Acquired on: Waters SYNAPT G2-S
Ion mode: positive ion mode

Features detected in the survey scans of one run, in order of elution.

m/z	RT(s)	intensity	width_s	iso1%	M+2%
279.091	24	8.2e2	10	-	-
317.855	24	1.2e2	14	-	-
453.123	44	6.4e2	24	-	-
233.113	48	1.9e3	12	-	-
203.035	48	1.3e3	12	-	-
142.939	52	1.5e3	17	-	-
272.124	56	1.6e3	16	-	-
173.961	56	9.5e2	31	-	-
261.988	56	7.9e2	16	-	-
197.006	61	1.5e3	16	-	-
111.008	61	6.9e2	20	-	-
168.981	61	6.2e2	20	-	-
186.992	61	6.0e2	31	-	-
418.130	61	4.9e2	16	-	-
193.930	61	4.0e2	44	-	-
378.141	61	3.4e2	23	-	-
232.985	61	3.1e2	36	-	-
230.012	64	1.9e3	12	-	-
224.067	64	1.5e3	16	-	-
273.975	64	9.6e2	15	-	-
340.102	64	6.8e2	16	-	-
128.045	64	4.7e2	24	-	-
143.034	69	1.4e3	15	-	-
245.063	69	1.3e3	15	-	-
230.081	69	1.1e3	23	-	-
332.112	69	1.1e3	15	-	-
349.139	69	1.0e3	15	-	-
354.130	69	1.0e3	20	-	-
350.124	69	7.9e2	15	-	-
295.087	69	6.1e2	36	-	-
324.061	69	5.6e2	20	-	-
168.030	72	1.8e3	16	-	-
169.098	72	1.4e3	16	-	-
259.997	72	1.2e3	20	-	-
287.103	72	6.8e2	24	-	-
230.138	72	6.5e2	16	-	-
119.017	72	6.4e2	23	-	-
272.111	72	5.5e2	28	-	-
309.083	72	4.1e2	23	-	-
156.102	72	3.2e2	23	-	-
